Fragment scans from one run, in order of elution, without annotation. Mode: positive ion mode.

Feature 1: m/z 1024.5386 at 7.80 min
| m/z | rel. int. |
|---|---|
| 539.285 | 100 |
| 392.216 | 72 |
| 295.165 | 69 |
| 245.112 | 60 |
| 652.367 | 50 |
| 583.323 | 31 |
| 511.290 | 26 |
| 455.263 | 23 |
| 373.171 | 22 |
| 540.293 | 20 |
| 314.184 | 19 |
| 653.378 | 19 |
| 780.426 | 18 |
| 584.325 | 16 |
| 393.222 | 15 |
| 355.163 | 15 |
| 342.179 | 12 |
| 472.284 | 11 |

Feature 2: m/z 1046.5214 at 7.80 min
| m/z | rel. int. |
|---|---|
| 1046.518 | 100 |
| 245.111 | 10 |
| 244.127 | 7 |
| 261.121 | 6 |
| 638.345 | 6 |
| 341.181 | 5 |
| 488.258 | 5 |
| 231.107 | 5 |
| 274.095 | 5 |
| 566.301 | 5 |
| 934.563 | 5 |
| 627.235 | 5 |
| 344.177 | 5 |
| 583.325 | 5 |
| 849.391 | 5 |
| 440.250 | 4 |
| 263.099 | 4 |
| 204.087 | 4 |

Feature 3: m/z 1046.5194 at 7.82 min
| m/z | rel. int. |
|---|---|
| 1046.518 | 100 |
| 245.117 | 8 |
| 244.131 | 8 |
| 344.181 | 4 |
| 583.318 | 3 |
| 230.156 | 3 |
| 304.083 | 3 |
| 1043.562 | 3 |
| 274.093 | 3 |
| 561.218 | 3 |
| 229.149 | 3 |
| 742.336 | 3 |
| 275.108 | 3 |
| 110.065 | 3 |
| 384.234 | 2 |
| 326.210 | 2 |
| 336.187 | 2 |
| 189.096 | 2 |

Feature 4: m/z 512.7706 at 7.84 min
| m/z | rel. int. |
|---|---|
| 245.114 | 100 |
| 283.130 | 39 |
| 295.165 | 35 |
| 217.135 | 25 |
| 358.209 | 18 |
| 246.120 | 16 |
| 486.263 | 14 |
| 229.153 | 13 |
| 296.173 | 13 |
| 455.268 | 11 |
| 314.185 | 11 |
| 342.183 | 11 |
| 170.117 | 11 |
| 458.273 | 10 |
| 456.268 | 10 |
| 209.098 | 9 |
| 427.279 | 9 |
| 392.214 | 9 |

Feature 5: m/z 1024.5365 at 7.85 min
| m/z | rel. int. |
|---|---|
| 539.287 | 100 |
| 295.165 | 90 |
| 652.371 | 79 |
| 392.218 | 77 |
| 245.115 | 71 |
| 583.321 | 51 |
| 540.286 | 39 |
| 511.294 | 33 |
| 653.376 | 27 |
| 393.222 | 23 |
| 373.170 | 23 |
| 355.159 | 23 |
| 314.184 | 22 |
| 296.167 | 20 |
| 455.264 | 19 |
| 780.431 | 17 |
| 584.329 | 16 |
| 342.184 | 15 |

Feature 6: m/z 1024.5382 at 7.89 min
| m/z | rel. int. |
|---|---|
| 539.285 | 100 |
| 295.166 | 93 |
| 392.215 | 70 |
| 652.373 | 56 |
| 583.323 | 51 |
| 245.115 | 48 |
| 511.290 | 32 |
| 373.173 | 29 |
| 540.288 | 25 |
| 653.373 | 24 |
| 584.325 | 22 |
| 455.267 | 21 |
| 314.189 | 21 |
| 393.221 | 19 |
| 355.160 | 17 |
| 486.257 | 17 |
| 296.163 | 17 |
| 356.148 | 16 |

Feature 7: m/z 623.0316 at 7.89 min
| m/z | rel. int. |
|---|---|
| 540.006 | 100 |
| 623.033 | 92 |
| 477.988 | 38 |
| 558.018 | 33 |
| 393.970 | 22 |
| 455.987 | 21 |
| 475.993 | 18 |
| 413.974 | 14 |
| 415.973 | 13 |
| 541.007 | 11 |
| 331.954 | 11 |
| 351.962 | 8 |
| 287.949 | 7 |
| 290.927 | 7 |
| 229.154 | 6 |
| 269.936 | 5 |
| 291.938 | 5 |
| 353.960 | 5 |

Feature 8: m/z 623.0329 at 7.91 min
| m/z | rel. int. |
|---|---|
| 540.005 | 100 |
| 623.033 | 98 |
| 477.988 | 43 |
| 558.018 | 32 |
| 393.970 | 23 |
| 475.999 | 19 |
| 415.971 | 18 |
| 331.955 | 13 |
| 455.988 | 12 |
| 413.977 | 12 |
| 541.006 | 11 |
| 351.961 | 9 |
| 229.153 | 7 |
| 309.946 | 7 |
| 125.990 | 7 |
| 478.988 | 6 |
| 287.943 | 6 |
| 204.970 | 6 |

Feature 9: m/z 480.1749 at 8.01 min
| m/z | rel. int. |
|---|---|
| 367.095 | 100 |
| 368.096 | 17 |
| 270.036 | 16 |
| 434.199 | 14 |
| 213.141 | 11 |
| 138.050 | 10 |
| 251.134 | 9 |
| 331.162 | 8 |
| 303.152 | 8 |
| 366.113 | 8 |
| 287.142 | 8 |
| 271.042 | 8 |
| 277.137 | 8 |
| 223.079 | 7 |
| 214.069 | 7 |
| 235.140 | 6 |
| 380.171 | 6 |
| 169.118 | 6 |

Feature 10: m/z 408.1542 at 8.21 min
| m/z | rel. int. |
|---|---|
| 170.059 | 100 |
| 171.060 | 15 |
| 120.080 | 11 |
| 215.082 | 9 |
| 364.159 | 8 |
| 171.011 | 5 |
| 140.067 | 4 |
| 169.078 | 4 |
| 210.120 | 4 |
| 126.055 | 4 |
| 158.981 | 4 |
| 188.073 | 4 |
| 374.223 | 4 |
| 241.118 | 4 |
| 105.072 | 4 |
| 192.180 | 3 |
| 130.066 | 3 |
| 137.130 | 3 |

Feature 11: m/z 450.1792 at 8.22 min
| m/z | rel. int. |
|---|---|
| 321.123 | 100 |
| 130.064 | 51 |
| 245.107 | 49 |
| 257.106 | 25 |
| 275.114 | 24 |
| 246.110 | 16 |
| 322.122 | 12 |
| 303.112 | 8 |
| 232.096 | 8 |
| 243.096 | 6 |
| 323.136 | 5 |
| 257.150 | 5 |
| 158.056 | 4 |
| 404.157 | 4 |
| 203.103 | 3 |
| 207.018 | 3 |
| 304.111 | 3 |
| 123.040 | 3 |

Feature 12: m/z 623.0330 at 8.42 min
| m/z | rel. int. |
|---|---|
| 540.006 | 100 |
| 623.033 | 83 |
| 558.013 | 38 |
| 477.988 | 33 |
| 475.993 | 19 |
| 393.972 | 18 |
| 455.983 | 17 |
| 415.974 | 15 |
| 413.973 | 14 |
| 331.953 | 11 |
| 541.005 | 10 |
| 351.961 | 7 |
| 457.981 | 6 |
| 287.947 | 6 |
| 373.962 | 6 |
| 311.944 | 5 |
| 411.977 | 5 |
| 621.418 | 5 |

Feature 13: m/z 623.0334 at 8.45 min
| m/z | rel. int. |
|---|---|
| 623.034 | 100 |
| 540.006 | 97 |
| 477.986 | 51 |
| 558.015 | 42 |
| 393.969 | 28 |
| 413.976 | 21 |
| 475.993 | 21 |
| 455.988 | 20 |
| 331.953 | 16 |
| 415.970 | 15 |
| 541.012 | 14 |
| 457.984 | 14 |
| 229.154 | 11 |
| 351.956 | 8 |
| 289.939 | 8 |
| 311.941 | 8 |
| 269.931 | 6 |
| 411.981 | 6 |

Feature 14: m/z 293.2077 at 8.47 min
| m/z | rel. int. |
|---|---|
| 120.079 | 100 |
| 121.077 | 12 |
| 158.058 | 12 |
| 166.084 | 11 |
| 161.093 | 6 |
| 250.165 | 6 |
| 246.108 | 6 |
| 249.149 | 5 |
| 221.163 | 5 |
| 121.027 | 5 |
| 247.148 | 5 |
| 137.071 | 5 |
| 247.110 | 4 |
| 201.098 | 4 |
| 193.114 | 4 |
| 149.058 | 4 |
| 132.048 | 4 |
| 139.056 | 4 |

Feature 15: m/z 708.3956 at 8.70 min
| m/z | rel. int. |
|---|---|
| 244.127 | 100 |
| 147.074 | 25 |
| 366.201 | 20 |
| 245.137 | 15 |
| 229.158 | 7 |
| 148.059 | 7 |
| 487.156 | 7 |
| 324.129 | 7 |
| 140.069 | 6 |
| 241.157 | 6 |
| 705.352 | 5 |
| 235.110 | 5 |
| 329.179 | 5 |
| 326.198 | 5 |
| 296.053 | 5 |
| 392.153 | 5 |
| 158.116 | 5 |
| 199.101 | 5 |

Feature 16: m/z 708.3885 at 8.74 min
| m/z | rel. int. |
|---|---|
| 244.128 | 100 |
| 245.128 | 16 |
| 147.075 | 14 |
| 366.199 | 12 |
| 183.147 | 8 |
| 241.154 | 8 |
| 367.208 | 7 |
| 226.118 | 6 |
| 438.198 | 6 |
| 440.249 | 5 |
| 247.132 | 5 |
| 410.134 | 5 |
| 229.148 | 5 |
| 313.151 | 4 |
| 347.174 | 4 |
| 393.136 | 4 |
| 354.156 | 4 |
| 332.150 | 4 |

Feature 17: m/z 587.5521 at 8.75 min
| m/z | rel. int. |
|---|---|
| 587.549 | 100 |
| 383.942 | 9 |
| 353.140 | 7 |
| 244.138 | 6 |
| 258.038 | 6 |
| 248.136 | 6 |
| 282.081 | 6 |
| 410.184 | 6 |
| 327.072 | 6 |
| 307.223 | 6 |
| 131.013 | 5 |
| 265.112 | 5 |
| 213.155 | 5 |
| 326.205 | 5 |
| 233.146 | 5 |
| 228.109 | 5 |
| 107.084 | 5 |
| 145.069 | 5 |

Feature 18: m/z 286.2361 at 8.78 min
| m/z | rel. int. |
|---|---|
| 171.012 | 100 |
| 155.017 | 27 |
| 110.071 | 22 |
| 153.007 | 13 |
| 178.139 | 12 |
| 132.098 | 10 |
| 137.007 | 10 |
| 199.101 | 9 |
| 223.151 | 9 |
| 237.092 | 8 |
| 121.009 | 7 |
| 149.132 | 7 |
| 132.010 | 6 |
| 98.054 | 5 |
| 231.971 | 5 |

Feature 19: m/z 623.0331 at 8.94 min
| m/z | rel. int. |
|---|---|
| 623.030 | 100 |
| 540.003 | 90 |
| 558.015 | 37 |
| 477.987 | 33 |
| 393.970 | 26 |
| 475.992 | 24 |
| 455.986 | 21 |
| 413.978 | 21 |
| 541.008 | 15 |
| 415.974 | 10 |
| 331.955 | 9 |
| 287.944 | 8 |
| 289.945 | 8 |
| 351.955 | 8 |
| 477.002 | 7 |
| 478.993 | 6 |
| 329.948 | 5 |
| 353.954 | 5 |

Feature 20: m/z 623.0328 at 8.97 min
| m/z | rel. int. |
|---|---|
| 540.004 | 100 |
| 623.031 | 90 |
| 477.990 | 39 |
| 393.968 | 27 |
| 455.986 | 27 |
| 558.019 | 27 |
| 475.994 | 24 |
| 413.973 | 19 |
| 415.969 | 16 |
| 541.011 | 12 |
| 331.951 | 9 |
| 289.944 | 8 |
| 269.938 | 8 |
| 274.930 | 6 |
| 373.957 | 6 |
| 309.951 | 6 |
| 476.995 | 6 |
| 267.940 | 5 |

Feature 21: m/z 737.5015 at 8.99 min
| m/z | rel. int. |
|---|---|
| 737.499 | 100 |
| 283.126 | 6 |
| 411.221 | 6 |
| 429.145 | 6 |
| 676.202 | 6 |
| 199.102 | 6 |
| 437.190 | 5 |
| 154.035 | 5 |
| 103.121 | 5 |
| 369.127 | 5 |
| 734.338 | 5 |
| 133.056 | 5 |
| 184.077 | 5 |
| 190.049 | 5 |
| 251.053 | 5 |
| 211.140 | 5 |
| 285.120 | 5 |
| 308.101 | 5 |

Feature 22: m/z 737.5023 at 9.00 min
| m/z | rel. int. |
|---|---|
| 737.501 | 100 |
| 437.190 | 7 |
| 388.165 | 5 |
| 229.155 | 5 |
| 195.011 | 5 |
| 366.159 | 4 |
| 286.145 | 4 |
| 188.103 | 4 |
| 411.113 | 4 |
| 735.394 | 4 |
| 494.076 | 4 |
| 300.154 | 4 |
| 325.053 | 4 |
| 266.157 | 3 |
| 263.236 | 3 |
| 388.118 | 3 |

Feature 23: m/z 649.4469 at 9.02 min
| m/z | rel. int. |
|---|---|
| 649.451 | 100 |
| 244.130 | 3 |
| 169.133 | 2 |
| 174.967 | 1 |
| 231.101 | 1 |
| 173.090 | 1 |
| 194.120 | 1 |
| 241.154 | 1 |
| 226.117 | 1 |
| 200.049 | 1 |
| 120.080 | 1 |
| 356.928 | 1 |
| 481.257 | 1 |
| 251.136 | 1 |
| 518.143 | 1 |
| 273.184 | 1 |
| 284.104 | 1 |
| 586.286 | 1 |

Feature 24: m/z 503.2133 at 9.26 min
| m/z | rel. int. |
|---|---|
| 229.096 | 100 |
| 184.074 | 56 |
| 130.067 | 16 |
| 183.091 | 15 |
| 230.097 | 9 |
| 199.110 | 8 |
| 257.090 | 7 |
| 181.128 | 6 |
| 170.052 | 6 |
| 185.077 | 5 |
| 283.153 | 5 |
| 210.048 | 5 |
| 144.081 | 5 |
| 188.075 | 5 |
| 141.099 | 5 |
| 154.069 | 5 |
| 159.092 | 5 |
| 212.094 | 4 |

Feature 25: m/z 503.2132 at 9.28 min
| m/z | rel. int. |
|---|---|
| 229.095 | 100 |
| 184.075 | 49 |
| 183.089 | 22 |
| 188.069 | 11 |
| 230.100 | 10 |
| 257.094 | 10 |
| 130.064 | 10 |
| 231.110 | 6 |
| 255.145 | 5 |
| 189.073 | 5 |
| 185.077 | 4 |
| 169.078 | 4 |
| 293.127 | 4 |
| 146.058 | 4 |
| 251.041 | 3 |
| 358.169 | 3 |
| 102.051 | 3 |
| 247.129 | 3 |

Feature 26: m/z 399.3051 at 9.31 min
| m/z | rel. int. |
|---|---|
| 399.308 | 100 |
| 336.232 | 10 |
| 281.112 | 8 |
| 291.165 | 7 |
| 292.176 | 6 |
| 197.198 | 4 |
| 182.078 | 4 |
| 177.103 | 4 |
| 255.177 | 4 |
| 383.145 | 4 |

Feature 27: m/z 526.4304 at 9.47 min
| m/z | rel. int. |
|---|---|
| 133.084 | 100 |
| 327.203 | 59 |
| 177.112 | 44 |
| 239.149 | 19 |
| 283.172 | 19 |
| 328.206 | 19 |
| 269.112 | 17 |
| 295.090 | 16 |
| 481.209 | 8 |
| 452.182 | 7 |
| 195.118 | 7 |
| 482.210 | 7 |
| 309.114 | 5 |
| 134.090 | 5 |
| 270.122 | 5 |
| 240.088 | 5 |
| 251.081 | 5 |
| 142.082 | 5 |

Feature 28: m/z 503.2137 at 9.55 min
| m/z | rel. int. |
|---|---|
| 229.096 | 100 |
| 184.075 | 48 |
| 230.099 | 17 |
| 183.091 | 14 |
| 188.069 | 9 |
| 255.146 | 7 |
| 265.126 | 7 |
| 199.108 | 6 |
| 185.082 | 6 |
| 130.064 | 5 |
| 211.091 | 4 |
| 501.338 | 4 |
| 257.088 | 4 |
| 231.106 | 4 |
| 461.283 | 4 |
| 194.061 | 3 |
| 283.140 | 3 |
| 229.152 | 2 |

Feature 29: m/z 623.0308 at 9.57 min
| m/z | rel. int. |
|---|---|
| 540.005 | 100 |
| 623.033 | 90 |
| 477.988 | 36 |
| 620.440 | 29 |
| 393.966 | 24 |
| 558.013 | 23 |
| 455.989 | 18 |
| 475.995 | 17 |
| 619.435 | 13 |
| 331.954 | 12 |
| 541.008 | 12 |
| 413.978 | 10 |
| 351.959 | 9 |
| 621.446 | 8 |
| 415.971 | 7 |
| 289.946 | 6 |
| 204.974 | 5 |
| 287.948 | 5 |

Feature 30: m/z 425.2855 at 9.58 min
| m/z | rel. int. |
|---|---|
| 425.286 | 100 |
| 267.200 | 6 |
| 362.159 | 6 |
| 315.118 | 6 |
| 312.107 | 6 |
| 185.071 | 5 |
| 278.119 | 5 |
| 324.331 | 5 |
| 333.127 | 5 |
| 423.207 | 4 |
| 132.097 | 4 |
| 167.110 | 4 |
| 181.059 | 4 |
| 217.063 | 4 |
| 311.172 | 4 |
| 217.141 | 4 |
| 183.047 | 4 |
| 186.056 | 4 |

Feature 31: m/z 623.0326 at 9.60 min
| m/z | rel. int. |
|---|---|
| 623.033 | 100 |
| 540.005 | 85 |
| 477.990 | 36 |
| 558.015 | 33 |
| 475.994 | 26 |
| 393.968 | 22 |
| 455.984 | 21 |
| 413.973 | 15 |
| 331.955 | 13 |
| 415.970 | 11 |
| 541.011 | 10 |
| 619.438 | 9 |
| 620.443 | 9 |
| 351.960 | 7 |
| 457.984 | 7 |
| 289.943 | 6 |
| 245.938 | 6 |
| 395.962 | 6 |

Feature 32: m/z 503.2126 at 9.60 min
| m/z | rel. int. |
|---|---|
| 229.096 | 100 |
| 184.074 | 64 |
| 183.090 | 24 |
| 188.068 | 13 |
| 230.099 | 11 |
| 185.074 | 10 |
| 130.063 | 6 |
| 283.141 | 5 |
| 311.136 | 4 |
| 255.150 | 4 |
| 199.109 | 3 |
| 146.059 | 3 |
| 211.084 | 3 |
| 461.274 | 3 |
| 189.076 | 3 |
| 156.079 | 3 |
| 501.339 | 3 |
| 501.377 | 2 |

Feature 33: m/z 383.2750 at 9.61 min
| m/z | rel. int. |
|---|---|
| 383.275 | 100 |
| 381.283 | 55 |
| 291.172 | 42 |
| 336.232 | 34 |
| 279.170 | 16 |
| 180.101 | 15 |
| 234.113 | 11 |
| 337.237 | 11 |
| 292.168 | 10 |
| 236.129 | 8 |
| 291.112 | 7 |
| 263.161 | 7 |
| 261.132 | 7 |
| 322.215 | 6 |
| 208.096 | 6 |
| 235.142 | 6 |
| 178.088 | 6 |
| 178.117 | 6 |

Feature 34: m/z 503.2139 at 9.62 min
| m/z | rel. int. |
|---|---|
| 229.096 | 100 |
| 184.074 | 48 |
| 183.091 | 17 |
| 188.068 | 12 |
| 230.097 | 11 |
| 130.062 | 8 |
| 199.105 | 6 |
| 185.079 | 4 |
| 257.095 | 4 |
| 265.134 | 4 |
| 283.142 | 3 |
| 196.074 | 3 |
| 146.055 | 2 |
| 136.076 | 2 |
| 293.139 | 2 |
| 237.053 | 2 |
| 500.272 | 2 |
| 156.078 | 2 |

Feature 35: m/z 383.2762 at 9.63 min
| m/z | rel. int. |
|---|---|
| 383.276 | 100 |
| 381.285 | 82 |
| 291.169 | 58 |
| 336.227 | 31 |
| 279.167 | 20 |
| 234.112 | 13 |
| 109.101 | 11 |
| 337.229 | 10 |
| 236.131 | 10 |
| 178.085 | 10 |
| 337.156 | 9 |
| 126.089 | 9 |
| 235.143 | 8 |
| 176.072 | 8 |
| 263.104 | 7 |
| 323.068 | 7 |
| 280.170 | 6 |
| 206.128 | 6 |

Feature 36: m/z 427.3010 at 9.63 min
| m/z | rel. int. |
|---|---|
| 427.300 | 100 |
| 425.299 | 15 |
| 315.112 | 15 |
| 324.331 | 8 |
| 185.075 | 7 |
| 156.987 | 7 |
| 382.279 | 7 |
| 297.037 | 6 |
| 425.214 | 6 |
| 294.041 | 6 |
| 171.011 | 6 |
| 221.120 | 5 |
| 155.081 | 5 |
| 215.003 | 5 |
| 98.107 | 5 |
| 310.085 | 5 |
| 133.017 | 5 |

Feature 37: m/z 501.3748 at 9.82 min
| m/z | rel. int. |
|---|---|
| 501.375 | 100 |
| 229.097 | 10 |
| 184.075 | 7 |
| 183.091 | 3 |
| 230.099 | 2 |
| 305.155 | 1 |
| 209.057 | 1 |
| 188.067 | 1 |
| 130.064 | 1 |
| 199.104 | 1 |
| 146.063 | 1 |
| 461.278 | 1 |
| 185.080 | 1 |
| 237.045 | 1 |

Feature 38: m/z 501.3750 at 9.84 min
| m/z | rel. int. |
|---|---|
| 501.375 | 100 |
| 229.097 | 13 |
| 184.074 | 5 |
| 183.089 | 2 |
| 230.097 | 2 |
| 185.081 | 1 |
| 188.073 | 1 |
| 305.156 | 1 |
| 130.062 | 1 |
| 311.138 | 1 |
| 209.053 | 1 |
| 156.079 | 1 |
| 265.135 | 1 |
| 237.052 | 1 |
| 199.103 | 1 |
| 211.084 | 1 |

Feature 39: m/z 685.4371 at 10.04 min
| m/z | rel. int. |
|---|---|
| 685.437 | 100 |
| 244.130 | 4 |
| 484.218 | 3 |
| 325.138 | 2 |
| 135.081 | 2 |
| 268.113 | 2 |
| 242.937 | 2 |
| 250.120 | 2 |
| 683.244 | 2 |
| 151.089 | 2 |
| 120.099 | 2 |
| 514.229 | 2 |
| 452.219 | 2 |
| 503.173 | 2 |
| 195.010 | 2 |
| 336.237 | 2 |
| 385.210 | 2 |
| 449.174 | 2 |

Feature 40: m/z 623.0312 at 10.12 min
| m/z | rel. int. |
|---|---|
| 540.006 | 100 |
| 623.033 | 91 |
| 477.989 | 43 |
| 558.016 | 34 |
| 475.991 | 26 |
| 455.988 | 24 |
| 331.954 | 17 |
| 415.971 | 16 |
| 393.968 | 15 |
| 413.977 | 13 |
| 541.002 | 11 |
| 289.944 | 11 |
| 351.957 | 11 |
| 287.946 | 8 |
| 353.963 | 7 |
| 457.978 | 6 |
| 245.937 | 6 |
| 373.964 | 5 |

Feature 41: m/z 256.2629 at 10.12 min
| m/z | rel. int. |
|---|---|
| 256.264 | 100 |
| 212.128 | 23 |
| 210.108 | 10 |
| 116.105 | 7 |
| 155.076 | 5 |
| 130.125 | 5 |
| 254.142 | 4 |
| 213.135 | 4 |
| 229.064 | 4 |
| 96.089 | 4 |
| 212.098 | 3 |
| 154.006 | 3 |
| 155.054 | 3 |
| 182.114 | 3 |
| 190.056 | 3 |
| 128.072 | 3 |

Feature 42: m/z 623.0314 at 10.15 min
| m/z | rel. int. |
|---|---|
| 623.031 | 100 |
| 540.006 | 90 |
| 477.988 | 35 |
| 558.018 | 32 |
| 393.969 | 22 |
| 475.991 | 20 |
| 541.012 | 17 |
| 455.987 | 15 |
| 331.956 | 14 |
| 415.974 | 13 |
| 413.975 | 11 |
| 289.945 | 9 |
| 457.992 | 6 |
| 371.969 | 6 |
| 333.947 | 5 |
| 476.995 | 5 |
| 395.966 | 5 |
| 559.015 | 5 |

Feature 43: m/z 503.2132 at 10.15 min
| m/z | rel. int. |
|---|---|
| 229.095 | 100 |
| 184.074 | 64 |
| 183.092 | 21 |
| 230.099 | 12 |
| 188.068 | 12 |
| 501.378 | 8 |
| 185.078 | 7 |
| 283.140 | 6 |
| 130.063 | 6 |
| 199.106 | 6 |
| 461.272 | 5 |
| 265.134 | 5 |
| 485.303 | 5 |
| 257.091 | 4 |
| 311.141 | 4 |
| 194.055 | 4 |
| 156.078 | 3 |
| 241.251 | 3 |

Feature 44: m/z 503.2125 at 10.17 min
| m/z | rel. int. |
|---|---|
| 229.096 | 100 |
| 184.073 | 67 |
| 183.087 | 25 |
| 230.100 | 15 |
| 188.069 | 14 |
| 501.368 | 13 |
| 130.062 | 9 |
| 231.112 | 6 |
| 213.098 | 5 |
| 146.058 | 4 |
| 283.137 | 4 |
| 461.273 | 4 |
| 503.220 | 4 |
| 280.098 | 4 |
| 131.064 | 4 |
| 211.085 | 4 |
| 485.328 | 4 |
| 411.133 | 3 |

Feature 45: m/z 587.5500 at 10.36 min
| m/z | rel. int. |
|---|---|
| 587.550 | 100 |
| 132.100 | 6 |
| 284.299 | 5 |
| 311.208 | 5 |
| 100.079 | 5 |
| 238.057 | 4 |
| 374.140 | 4 |
| 395.126 | 4 |
| 226.973 | 4 |
| 232.090 | 4 |
| 416.105 | 4 |
| 133.078 | 4 |
| 341.107 | 4 |
| 383.138 | 4 |
| 112.037 | 4 |
| 392.183 | 4 |
| 378.199 | 4 |
| 226.140 | 4 |

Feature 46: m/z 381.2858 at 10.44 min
| m/z | rel. int. |
|---|---|
| 381.284 | 100 |
| 291.172 | 74 |
| 336.229 | 64 |
| 234.114 | 33 |
| 126.091 | 20 |
| 180.101 | 19 |
| 337.238 | 18 |
| 279.171 | 17 |
| 206.112 | 16 |
| 178.091 | 15 |
| 292.173 | 11 |
| 225.161 | 10 |
| 323.219 | 9 |
| 280.172 | 8 |
| 178.131 | 7 |
| 322.207 | 7 |
| 279.055 | 7 |
| 379.253 | 6 |

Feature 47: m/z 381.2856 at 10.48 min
| m/z | rel. int. |
|---|---|
| 336.230 | 100 |
| 381.283 | 93 |
| 291.169 | 41 |
| 126.090 | 24 |
| 225.161 | 24 |
| 279.169 | 22 |
| 234.114 | 21 |
| 180.100 | 17 |
| 263.136 | 13 |
| 295.197 | 12 |
| 236.128 | 12 |
| 157.136 | 10 |
| 206.114 | 9 |
| 265.144 | 9 |
| 335.197 | 8 |
| 181.097 | 8 |
| 307.072 | 8 |
| 112.073 | 7 |

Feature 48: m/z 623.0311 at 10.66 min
| m/z | rel. int. |
|---|---|
| 540.005 | 100 |
| 623.031 | 94 |
| 477.988 | 45 |
| 558.017 | 22 |
| 393.970 | 20 |
| 455.988 | 18 |
| 475.996 | 14 |
| 413.978 | 14 |
| 331.950 | 14 |
| 415.971 | 13 |
| 351.964 | 10 |
| 287.954 | 9 |
| 291.940 | 9 |
| 541.012 | 9 |
| 621.412 | 8 |
| 353.950 | 8 |
| 457.991 | 7 |
| 394.969 | 7 |

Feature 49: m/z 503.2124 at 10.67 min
| m/z | rel. int. |
|---|---|
| 229.096 | 100 |
| 184.076 | 38 |
| 183.090 | 25 |
| 159.089 | 14 |
| 230.093 | 12 |
| 156.079 | 8 |
| 188.068 | 8 |
| 501.335 | 7 |
| 290.119 | 7 |
| 257.093 | 7 |
| 328.171 | 7 |
| 138.095 | 7 |
| 461.287 | 7 |
| 130.046 | 7 |
| 501.307 | 6 |
| 240.134 | 6 |
| 291.124 | 6 |
| 110.099 | 6 |

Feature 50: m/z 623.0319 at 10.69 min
| m/z | rel. int. |
|---|---|
| 540.007 | 100 |
| 623.033 | 98 |
| 477.993 | 51 |
| 393.967 | 33 |
| 558.017 | 26 |
| 476.003 | 23 |
| 455.986 | 16 |
| 478.992 | 15 |
| 413.976 | 13 |
| 351.958 | 11 |
| 289.948 | 11 |
| 331.952 | 10 |
| 287.943 | 10 |
| 541.008 | 10 |
| 274.928 | 9 |
| 415.971 | 9 |
| 269.930 | 9 |
| 353.966 | 8 |

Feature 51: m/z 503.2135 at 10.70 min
| m/z | rel. int. |
|---|---|
| 229.096 | 100 |
| 184.075 | 34 |
| 183.092 | 19 |
| 230.098 | 13 |
| 437.186 | 7 |
| 188.070 | 7 |
| 130.067 | 7 |
| 219.169 | 7 |
| 211.083 | 6 |
| 185.075 | 6 |
| 462.115 | 6 |
| 356.159 | 6 |
| 288.056 | 6 |
| 255.145 | 6 |
| 308.113 | 6 |
| 156.082 | 6 |
| 176.065 | 6 |
| 207.112 | 6 |

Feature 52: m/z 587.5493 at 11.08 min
| m/z | rel. int. |
|---|---|
| 587.548 | 100 |
| 176.064 | 5 |
| 585.208 | 5 |
| 257.287 | 5 |
| 173.128 | 4 |
| 291.072 | 4 |
| 177.072 | 4 |
| 302.151 | 4 |
| 389.156 | 4 |
| 559.129 | 4 |
| 285.182 | 4 |

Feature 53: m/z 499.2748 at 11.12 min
| m/z | rel. int. |
|---|---|
| 499.276 | 100 |
| 176.063 | 13 |
| 183.092 | 7 |
| 184.076 | 7 |
| 229.093 | 6 |
| 269.047 | 5 |
| 251.031 | 5 |
| 278.072 | 5 |
| 253.120 | 4 |
| 264.097 | 4 |
| 460.988 | 4 |
| 245.109 | 4 |
| 410.196 | 4 |
| 273.083 | 4 |
| 168.030 | 4 |
| 118.963 | 4 |
| 169.011 | 3 |
| 361.096 | 3 |

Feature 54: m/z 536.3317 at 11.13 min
| m/z | rel. int. |
|---|---|
| 282.278 | 100 |
| 253.042 | 21 |
| 309.107 | 21 |
| 365.164 | 19 |
| 299.305 | 13 |
| 499.278 | 10 |
| 490.268 | 9 |
| 281.298 | 9 |
| 366.164 | 7 |
| 392.224 | 7 |
| 283.282 | 6 |
| 489.262 | 6 |
| 254.042 | 5 |
| 421.224 | 4 |
| 279.134 | 4 |
| 310.107 | 3 |
| 383.182 | 3 |
| 181.088 | 3 |

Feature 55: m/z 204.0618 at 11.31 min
| m/z | rel. int. |
|---|---|
| 188.039 | 100 |
| 160.086 | 53 |
| 162.111 | 48 |
| 138.052 | 47 |
| 159.090 | 44 |
| 162.075 | 41 |
| 107.057 | 35 |
| 132.980 | 29 |
| 186.044 | 29 |
| 146.081 | 27 |
| 135.055 | 27 |
| 145.076 | 26 |
| 98.060 | 26 |

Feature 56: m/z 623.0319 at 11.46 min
| m/z | rel. int. |
|---|---|
| 623.031 | 100 |
| 540.010 | 73 |
| 558.017 | 40 |
| 540.996 | 21 |
| 395.964 | 20 |
| 393.974 | 19 |
| 477.985 | 19 |
| 478.014 | 18 |
| 455.991 | 13 |
| 415.973 | 12 |
| 497.079 | 12 |
| 371.968 | 11 |
| 263.095 | 11 |
| 475.991 | 11 |
| 373.967 | 11 |
| 95.052 | 10 |
| 553.206 | 10 |
| 304.986 | 10 |

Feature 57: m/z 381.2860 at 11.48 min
| m/z | rel. int. |
|---|---|
| 381.284 | 100 |
| 336.228 | 73 |
| 291.169 | 65 |
| 234.113 | 48 |
| 337.237 | 22 |
| 225.158 | 21 |
| 126.090 | 17 |
| 292.169 | 16 |
| 236.120 | 14 |
| 176.064 | 13 |
| 180.101 | 13 |
| 263.138 | 12 |
| 206.113 | 12 |
| 279.173 | 10 |
| 178.082 | 10 |
| 177.049 | 9 |
| 250.142 | 9 |
| 214.988 | 8 |

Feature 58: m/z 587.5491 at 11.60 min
| m/z | rel. int. |
|---|---|
| 587.550 | 100 |
| 131.004 | 10 |
| 100.076 | 9 |
| 283.064 | 7 |
| 261.123 | 6 |
| 210.042 | 6 |
| 222.060 | 6 |
| 193.142 | 6 |
| 275.020 | 6 |
| 328.030 | 6 |
| 247.025 | 6 |
| 247.084 | 6 |
| 132.982 | 6 |
| 176.063 | 6 |
| 269.086 | 6 |

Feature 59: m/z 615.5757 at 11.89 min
| m/z | rel. int. |
|---|---|
| 615.577 | 100 |
| 175.034 | 18 |
| 613.304 | 8 |
| 538.200 | 7 |
| 596.254 | 6 |
| 215.083 | 6 |
| 232.018 | 6 |
| 341.082 | 5 |
| 486.245 | 5 |
| 210.049 | 5 |
| 388.072 | 5 |
| 547.231 | 5 |
| 201.053 | 5 |
| 211.154 | 5 |
| 501.049 | 5 |

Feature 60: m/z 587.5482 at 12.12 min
| m/z | rel. int. |
|---|---|
| 587.550 | 100 |
| 175.034 | 22 |
| 176.026 | 9 |
| 176.061 | 8 |
| 585.200 | 8 |
| 292.179 | 7 |
| 585.464 | 7 |
| 263.086 | 7 |
| 413.153 | 7 |
| 211.136 | 6 |
| 332.199 | 6 |
| 450.228 | 6 |
| 259.127 | 6 |
| 152.018 | 5 |
| 486.101 | 5 |

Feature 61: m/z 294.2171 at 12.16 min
| m/z | rel. int. |
|---|---|
| 249.160 | 100 |
| 125.069 | 35 |
| 247.148 | 28 |
| 221.165 | 25 |
| 222.165 | 22 |
| 294.221 | 22 |
| 250.163 | 14 |
| 134.098 | 12 |
| 191.114 | 12 |
| 237.125 | 11 |
| 193.134 | 10 |
| 165.110 | 8 |
| 235.128 | 7 |
| 136.072 | 7 |
| 137.069 | 7 |
| 159.070 | 7 |
| 233.024 | 6 |
| 126.077 | 6 |

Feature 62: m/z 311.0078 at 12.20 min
| m/z | rel. int. |
|---|---|
| 175.033 | 100 |
| 176.065 | 19 |
| 309.129 | 15 |
| 176.036 | 14 |
| 132.982 | 11 |
| 266.135 | 9 |
| 127.097 | 8 |
| 250.148 | 7 |
| 108.090 | 7 |
| 158.082 | 6 |
| 267.157 | 5 |
| 240.160 | 5 |

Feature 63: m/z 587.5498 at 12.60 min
| m/z | rel. int. |
|---|---|
| 587.549 | 100 |
| 176.067 | 16 |
| 362.210 | 8 |
| 457.116 | 7 |
| 175.027 | 7 |
| 372.147 | 6 |
| 585.252 | 6 |
| 319.048 | 5 |
| 186.064 | 5 |
| 317.031 | 5 |
| 466.282 | 5 |
| 303.051 | 5 |
| 331.185 | 5 |
| 131.032 | 5 |
| 352.031 | 5 |
| 132.988 | 5 |
| 297.003 | 5 |
| 284.994 | 5 |

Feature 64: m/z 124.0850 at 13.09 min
| m/z | rel. int. |
|---|---|
| 124.085 | 100 |
| 107.058 | 19 |
| 108.069 | 4 |
| 106.065 | 3 |
| 121.961 | 3 |

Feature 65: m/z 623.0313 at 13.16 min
| m/z | rel. int. |
|---|---|
| 623.033 | 100 |
| 540.007 | 90 |
| 477.989 | 44 |
| 558.014 | 31 |
| 393.970 | 24 |
| 455.987 | 22 |
| 475.993 | 17 |
| 415.971 | 17 |
| 413.978 | 14 |
| 331.954 | 12 |
| 351.957 | 11 |
| 541.007 | 11 |
| 289.941 | 10 |
| 311.949 | 8 |
| 287.947 | 6 |
| 269.938 | 6 |
| 495.998 | 6 |
| 309.946 | 6 |

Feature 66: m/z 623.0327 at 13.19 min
| m/z | rel. int. |
|---|---|
| 540.006 | 100 |
| 623.032 | 90 |
| 477.987 | 35 |
| 558.018 | 30 |
| 455.989 | 21 |
| 475.992 | 20 |
| 393.968 | 18 |
| 415.971 | 14 |
| 413.975 | 12 |
| 541.008 | 11 |
| 331.950 | 9 |
| 289.942 | 9 |
| 351.961 | 9 |
| 457.987 | 9 |
| 353.951 | 6 |
| 333.952 | 5 |
| 373.960 | 5 |
| 290.926 | 5 |

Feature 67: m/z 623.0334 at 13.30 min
| m/z | rel. int. |
|---|---|
| 540.006 | 100 |
| 623.033 | 85 |
| 477.988 | 43 |
| 558.017 | 36 |
| 393.969 | 21 |
| 475.993 | 20 |
| 415.973 | 17 |
| 455.987 | 17 |
| 541.007 | 14 |
| 331.953 | 13 |
| 413.977 | 12 |
| 351.960 | 11 |
| 457.984 | 9 |
| 289.941 | 7 |
| 269.937 | 6 |
| 395.966 | 6 |
| 391.972 | 6 |
| 373.964 | 6 |

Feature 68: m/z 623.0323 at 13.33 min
| m/z | rel. int. |
|---|---|
| 540.006 | 100 |
| 623.032 | 94 |
| 477.988 | 42 |
| 558.016 | 36 |
| 393.971 | 21 |
| 475.993 | 20 |
| 455.985 | 18 |
| 415.972 | 14 |
| 413.976 | 14 |
| 541.007 | 13 |
| 351.961 | 11 |
| 331.953 | 9 |
| 289.944 | 9 |
| 269.938 | 7 |
| 457.986 | 6 |
| 395.966 | 6 |
| 353.957 | 5 |
| 373.964 | 5 |

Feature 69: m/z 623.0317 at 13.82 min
| m/z | rel. int. |
|---|---|
| 540.006 | 100 |
| 623.032 | 89 |
| 477.989 | 36 |
| 558.017 | 34 |
| 475.992 | 22 |
| 393.970 | 20 |
| 455.986 | 15 |
| 413.975 | 15 |
| 415.972 | 13 |
| 331.953 | 11 |
| 541.009 | 10 |
| 351.961 | 9 |
| 289.944 | 8 |
| 457.983 | 6 |
| 353.958 | 6 |
| 329.958 | 5 |
| 478.989 | 5 |
| 269.938 | 4 |

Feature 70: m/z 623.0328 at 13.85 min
| m/z | rel. int. |
|---|---|
| 540.005 | 100 |
| 623.031 | 96 |
| 477.988 | 40 |
| 558.018 | 32 |
| 393.969 | 25 |
| 475.993 | 25 |
| 455.988 | 22 |
| 413.976 | 15 |
| 541.009 | 15 |
| 331.953 | 15 |
| 415.972 | 14 |
| 351.960 | 8 |
| 289.942 | 8 |
| 457.982 | 6 |
| 478.988 | 6 |
| 353.955 | 5 |
| 269.938 | 5 |
| 559.022 | 5 |

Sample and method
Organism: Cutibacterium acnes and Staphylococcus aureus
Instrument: maXis
Sample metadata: strain: KPA171202 and JE2; setting: anaerobic culture; material: culture supernatant XAD16 extract; method: C18 reversed phase, ESI positive, maXis Q-TOF; treatment: coculture; medium: BHI liquid medium
Dataset: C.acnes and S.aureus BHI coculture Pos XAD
